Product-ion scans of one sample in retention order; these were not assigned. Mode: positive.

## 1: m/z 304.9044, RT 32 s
113.0572:38 114.0599:38 199.1726:38 200.1708:38 304.9079:100

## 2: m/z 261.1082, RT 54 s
59.0633:4 200.9750:8 261.1106:100

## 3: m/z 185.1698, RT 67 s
58.0653:32 84.0785:100 84.0875:65 126.0936:100 143.0828:65 170.1107:65 185.1685:100

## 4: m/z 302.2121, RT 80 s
165.1642:44 189.1560:28 207.1731:28 225.1883:28 285.1459:28 285.1794:28 285.1913:58 285.2247:28 285.2533:28 302.2117:86 302.2166:100

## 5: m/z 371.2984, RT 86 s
59.0644:8 129.0522:8 147.0614:8 259.1827:8 312.2264:8 355.0579:8 371.2985:100

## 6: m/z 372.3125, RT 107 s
59.0643:7 85.0307:7 355.1163:22 372.3145:100

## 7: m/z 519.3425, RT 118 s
184.0685:100 474.9665:100 501.3105:100 501.3896:100

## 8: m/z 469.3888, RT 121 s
104.1090:49 184.0743:49 433.3505:49 451.2976:49 469.3883:100

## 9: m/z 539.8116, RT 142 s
88.1095:5 482.3139:10 504.4154:10 539.8099:100 539.8165:60

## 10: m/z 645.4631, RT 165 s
192.1370:5 637.4701:10 645.4607:100 645.4715:95

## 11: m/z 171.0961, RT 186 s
55.0565:10 72.0474:20 72.0522:20 84.0877:20 89.0711:20 89.0738:30 153.1267:20 171.0928:70 171.0965:100

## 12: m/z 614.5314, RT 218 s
281.2422:47 281.2493:35 299.2498:35 317.2572:47 317.2623:82 317.2673:100 317.2723:94 597.5276:24 614.5287:64

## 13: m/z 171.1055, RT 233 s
72.0436:24 72.0484:49 89.0695:49 95.0828:24 107.0867:24 111.0960:24 112.1110:24 129.0296:24 171.1034:100 171.1090:76

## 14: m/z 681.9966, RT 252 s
99.1174:4 673.4875:7 681.9916:89 682.0026:100

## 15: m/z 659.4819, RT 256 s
650.9650:7 650.9722:5 651.0082:3 651.4770:3 657.7597:4 659.4748:71 659.4821:100

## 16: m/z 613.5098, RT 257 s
221.0773:5 528.8822:10 596.4747:10 613.5028:79 613.5098:100 613.5168:47

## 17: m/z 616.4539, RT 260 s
89.0587:4 607.4599:9 607.9371:14 616.4494:59 616.4564:100

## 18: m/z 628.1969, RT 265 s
223.0645:13 241.0743:13 355.0761:17 371.0939:48 371.1021:100 371.1102:30 445.1200:26 611.1735:9 628.1998:97

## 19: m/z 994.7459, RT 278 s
157.0483:6 568.4202:13 839.9606:6 861.3058:6 867.4370:6 877.2896:6 912.8200:6 920.2070:6 932.6870:6 932.9373:6 994.7383:100 994.7561:67

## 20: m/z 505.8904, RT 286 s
73.0665:5 497.3730:43 497.3825:29 504.3167:9 505.8853:91 505.8949:100

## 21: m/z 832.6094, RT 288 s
155.8994:5 177.1138:5 745.1071:5 745.1649:5 751.3796:5 770.8611:5 773.1459:5 832.6026:42 832.6189:100

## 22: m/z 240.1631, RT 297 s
127.0857:100 127.1032:33 180.9727:51 180.9803:100 195.1237:33 198.0913:33

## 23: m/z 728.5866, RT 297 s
59.0634:5 645.8275:5 653.8990:5 665.7850:5 667.1930:5 669.1104:5 684.7258:5 684.8699:5 728.5816:69 728.5892:100

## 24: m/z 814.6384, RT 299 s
752.8555:10 814.6354:100

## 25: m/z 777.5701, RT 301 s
306.1049:5 414.2732:5 565.8222:5 619.4306:5 628.4655:5 629.8972:5 630.2235:5 653.9700:5 655.7850:5 684.1144:5 694.4712:5 715.8338:5 777.5668:100 777.5787:34

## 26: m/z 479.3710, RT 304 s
59.0588:7 88.1080:29 88.1119:50 88.1159:78 88.1199:22 437.2565:7 443.4471:7 445.0999:7 445.1268:7 453.9128:7 461.3723:7 461.8580:7 479.3773:100

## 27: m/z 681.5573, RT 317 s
199.1264:7 681.5494:64 681.5641:100

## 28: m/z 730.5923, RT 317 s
340.2091:3 355.2070:3 730.5923:100 730.5999:49

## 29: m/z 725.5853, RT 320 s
684.5954:7 725.5746:65 725.5937:100

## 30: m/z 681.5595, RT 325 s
681.4790:45 681.4938:100 681.5012:46 681.5122:41 681.5196:37 681.5306:38 681.5454:47 681.5638:87 681.5712:70 681.5823:41 681.5934:17 681.9771:17 681.9955:29 682.0066:21

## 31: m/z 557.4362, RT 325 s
117.0884:5 215.1408:5 437.0137:5 469.9083:5 469.9359:5 470.0431:5 497.8900:5 513.8805:5 548.8979:9 549.3946:9 557.4281:100 557.4381:86

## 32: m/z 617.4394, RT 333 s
88.1134:8 617.4428:100

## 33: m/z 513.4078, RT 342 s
133.0669:6 451.0548:6 451.7933:6 453.1096:6 455.2083:6 455.3560:6 468.3607:6 469.1101:6 469.8204:6 504.8827:25 511.8145:13 513.4075:100 513.4139:94

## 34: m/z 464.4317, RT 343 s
74.0990:13 431.0913:17 447.1108:26 447.1228:30 447.1288:26 447.3798:13 447.3917:69 447.4007:100 447.4067:52 447.4126:61 464.4330:61

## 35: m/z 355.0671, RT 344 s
59.0631:15 338.3351:100 338.3429:77 338.3481:77 338.3533:55 355.0710:23

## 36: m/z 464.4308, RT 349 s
74.0978:17 447.1132:39 447.3821:22 447.3940:100 447.4030:78 447.4120:67 464.4292:78

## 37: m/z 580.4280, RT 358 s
245.2321:4 260.2166:4 301.1471:4 302.1458:9 448.9356:4 476.2365:4 492.9629:4 495.8280:4 498.9128:4 518.0342:4 518.2304:4 518.9865:4 580.4217:55 580.4353:100

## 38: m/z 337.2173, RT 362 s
58.8874:5 59.0664:69 279.1039:10 337.2185:100

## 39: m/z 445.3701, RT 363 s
59.0621:37 429.0865:28 445.3642:100 445.3702:82 445.3761:54

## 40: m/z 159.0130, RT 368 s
54.9893:8 98.9502:8 98.9713:44 98.9741:56 98.9769:100 99.9774:8 159.0163:12

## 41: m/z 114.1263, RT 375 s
68.0729:100 70.0371:100 72.0556:100 72.0796:100 72.0868:100 79.0553:100 79.0628:100 85.9426:100 96.0788:100 96.0857:100 97.0591:100 97.0646:100 114.1247:100

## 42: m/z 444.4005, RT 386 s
185.1130:31 185.1169:41 185.1207:27 297.2468:17 315.2450:24 315.2550:20 427.3599:17 427.3686:73 427.3745:69 427.3803:100 427.3891:45 427.3949:34 427.4008:27 444.4030:44

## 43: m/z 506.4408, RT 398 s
59.0644:14 59.0688:14 165.0919:9 430.3764:24 448.3671:9 448.3851:52 448.3970:33 497.8752:9 506.4362:100 506.4426:71

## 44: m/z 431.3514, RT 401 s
84.0797:4 85.1037:4 193.1960:4 207.0980:4 431.3468:48 431.3556:100

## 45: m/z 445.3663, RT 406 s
59.0610:13 316.2562:13 428.3734:17 428.3850:30 429.0842:13 445.3649:57 445.3708:100

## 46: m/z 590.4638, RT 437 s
59.0601:5 59.0655:5 201.0513:5 441.3906:5 469.4251:5 471.0060:5 486.7991:5 486.9363:5 502.8400:5 505.8829:5 528.7589:5 590.4584:57 590.4652:100 590.4721:86

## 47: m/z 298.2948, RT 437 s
57.0737:16 135.1184:33 248.2370:33 256.9630:33 263.2245:16 265.2387:16 265.2548:33 266.2337:16 266.2498:67 266.2590:51 279.2790:16 280.1698:16 282.0508:33 298.2924:100

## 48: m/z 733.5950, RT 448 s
675.5139:38 675.5250:69 675.5323:100 675.5433:80 675.5543:73 675.5690:27 733.5936:24 733.6051:31

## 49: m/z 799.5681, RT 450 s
184.0743:4 799.5588:100 799.5708:69

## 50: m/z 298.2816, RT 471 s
57.0331:5 240.1648:10 248.2500:30 256.9558:10 266.2494:20 266.2586:20 269.7513:5 279.9660:5 280.1765:5 298.2798:100 298.2847:50

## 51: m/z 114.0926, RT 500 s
54.0455:5 55.0294:5 55.0336:5 55.0566:5 55.0598:5 57.9494:10 69.0090:5 79.0594:10 114.0889:50 114.0904:100 114.0919:50 114.0935:45 114.0950:40 114.0965:45

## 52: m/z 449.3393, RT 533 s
59.0635:35 150.0252:3 263.2223:3 265.1169:3 340.7176:3 344.9976:3 393.1010:3 433.0856:6 449.3364:93 449.3424:100

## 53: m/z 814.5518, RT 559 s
760.5475:22 760.5593:50 760.5709:39 760.5826:55 760.5944:61 814.5472:72 814.5553:100

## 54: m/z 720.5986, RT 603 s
184.0629:8 615.1763:8 689.6469:8 720.5974:100 720.6049:67

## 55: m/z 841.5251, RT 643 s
760.5574:17 760.5691:22 760.5769:38 760.5925:22 783.5938:11 797.5535:11 818.6352:11 841.5200:78 841.5323:100

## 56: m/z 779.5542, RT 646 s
478.3282:6 777.1288:6 779.5491:83 779.5570:100

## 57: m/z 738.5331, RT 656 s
185.0666:7 269.2180:7 280.2949:7 282.3400:7 361.2610:7 378.2648:7 378.2730:14 484.2827:7 597.5129:7 738.5254:92 738.5330:100

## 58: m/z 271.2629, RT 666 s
55.0597:5 69.0336:5 79.0568:5 81.0745:5 97.1109:5 111.0830:5 111.1203:5 116.0895:5 130.0898:5 139.1124:5 159.1128:5 159.1324:5 271.2623:74 271.2670:100

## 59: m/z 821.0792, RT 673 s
808.5728:23 808.5849:35 809.5815:23 810.5748:29 821.0673:93 821.0753:100 821.0834:94

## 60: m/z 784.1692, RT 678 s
184.0688:65 782.5464:100

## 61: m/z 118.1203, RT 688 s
57.0739:4 58.0688:8 58.0742:12 59.0809:4 72.0823:8 73.0862:4 75.1051:4 86.0962:36 86.0988:40 100.1133:8 101.1209:16 118.1199:68 118.1230:100

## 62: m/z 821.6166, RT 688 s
184.0630:4 627.5343:8 763.5925:8 768.5433:8 768.5668:12 821.6098:100 821.6260:73

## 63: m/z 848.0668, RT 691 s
789.5856:46 789.6094:33 789.6373:33 790.6063:27 826.0663:20 848.0745:100

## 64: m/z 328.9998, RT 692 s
98.9839:31 98.9895:25 174.9880:44 174.9918:75 174.9955:31 176.9879:25 250.9981:31 252.9943:31 328.9952:69 329.0003:100

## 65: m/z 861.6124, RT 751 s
311.0065:4 803.6819:4 817.8712:4 821.3134:4 839.6068:8 861.6151:100 861.6234:55

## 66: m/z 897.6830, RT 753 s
838.6202:11 839.5944:11 839.6025:17 839.6189:39 839.6353:45 839.6476:50 839.6599:22 897.6760:45 897.6929:100

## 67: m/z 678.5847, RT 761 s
59.0632:20 59.0697:15 537.5233:10 563.5419:5 571.1678:5 577.5777:5 602.5168:5 619.1416:5 678.5780:100 678.5891:45

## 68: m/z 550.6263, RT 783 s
59.0646:5 89.0618:5 183.2090:5 221.0543:5 378.8203:5 415.2603:5 447.9835:5 463.3768:5 498.7731:5 515.3163:5 533.4796:5 533.8810:5 550.6205:99 550.6304:100

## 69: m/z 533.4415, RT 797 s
143.0153:10 329.2234:16 330.2035:16 516.3880:21 516.3976:42 516.4105:100 516.4201:74 516.4362:26 533.4403:37

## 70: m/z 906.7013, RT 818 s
848.6349:51 848.6514:51 848.6595:51 848.6678:56 906.6999:100

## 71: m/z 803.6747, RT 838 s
641.6281:30 803.6783:100 803.6863:79

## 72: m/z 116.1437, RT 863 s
72.0845:1 74.0980:14 116.1425:100

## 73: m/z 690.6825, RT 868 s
59.0688:14 413.2897:9 632.6367:9 690.6811:96 690.6885:100

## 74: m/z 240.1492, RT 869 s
84.0822:24 120.9712:24 127.0869:74 180.0231:38 180.9760:62 180.9798:62 180.9988:24 198.0848:24 240.1516:100

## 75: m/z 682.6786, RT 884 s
59.0676:7 647.5866:7 682.6702:100 682.6776:56 682.6849:48

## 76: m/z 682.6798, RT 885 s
59.0655:11 367.3394:17 369.3541:11 647.5506:11 682.6738:55 682.6849:100

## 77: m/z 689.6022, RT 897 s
689.4804:24 689.5063:40 689.5360:36 689.5472:40 689.5620:41 689.5694:75 689.5806:92 689.5880:95 689.5991:75 689.6065:99 689.6177:100 689.6288:45 689.6399:24 689.9888:12

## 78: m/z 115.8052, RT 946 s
72.0810:6 72.0858:5 74.0994:100

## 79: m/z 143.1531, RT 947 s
59.0634:7 83.0917:7 84.0798:22 84.0837:29 101.1022:22 101.1107:22 102.0920:14 112.9745:14 125.0249:14 143.1554:100

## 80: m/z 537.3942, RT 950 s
504.1073:7 520.1223:8 537.3864:81 537.3929:100 537.3995:62

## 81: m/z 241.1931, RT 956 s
139.9915:15 139.9982:45 163.9969:30 180.9798:15 181.0236:100 181.0274:60 182.9888:20 241.1928:30

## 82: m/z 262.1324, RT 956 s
59.0611:4 59.0687:4 81.0386:4 84.0836:4 113.0525:4 118.9641:4 118.9718:4 129.9573:4 150.0334:4 163.1458:4 262.1295:33 262.1317:100 262.1340:67 262.1363:45

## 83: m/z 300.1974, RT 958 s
59.0633:5 133.0845:11 239.1475:11 283.1711:100 283.1782:89 283.1830:39 283.2472:5 283.2662:11 283.2876:5 283.3042:5 285.3006:5 285.9477:5 287.7688:5 300.1956:61

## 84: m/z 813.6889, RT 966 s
184.0689:5 813.6799:73 813.6960:100

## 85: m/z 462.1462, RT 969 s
341.0198:21 429.0694:18 429.0811:21 429.0870:25 429.0958:21 445.0934:18 445.1024:57 445.1143:50 445.1202:100 445.1262:50 445.1352:46 445.1411:18 462.1490:82

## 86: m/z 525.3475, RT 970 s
467.2808:48 467.2869:44 467.2930:100 467.3022:56 467.3083:44 467.3144:17 525.3423:39 525.3488:26 525.3553:39

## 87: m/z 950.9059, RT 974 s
950.6970:22 950.7318:14 950.8538:22 950.8625:29 950.8713:52 950.8843:100 950.8974:67 950.9061:78 950.9148:83 950.9235:63 950.9366:47 951.0020:11 951.0760:11 951.2285:11

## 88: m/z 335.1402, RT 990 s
149.0179:13 201.0874:13 217.0894:13 249.8939:13 289.1375:13 317.1240:13 318.1388:13 335.1362:79 335.1414:100

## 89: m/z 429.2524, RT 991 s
59.0654:60 371.2274:20 429.2566:100

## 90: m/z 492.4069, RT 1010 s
59.0622:10 102.1262:73 102.1334:37 391.2934:10 434.2448:10 490.8596:10 492.4041:100 492.4104:95

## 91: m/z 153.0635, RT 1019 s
59.0622:43 111.0530:43 117.1100:33 124.9666:22 153.0619:100 153.0654:57

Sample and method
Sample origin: Homo sapiens
Preparation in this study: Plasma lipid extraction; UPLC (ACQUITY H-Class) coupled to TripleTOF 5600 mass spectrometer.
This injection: clinical group: healthy control; material: plasma
Study: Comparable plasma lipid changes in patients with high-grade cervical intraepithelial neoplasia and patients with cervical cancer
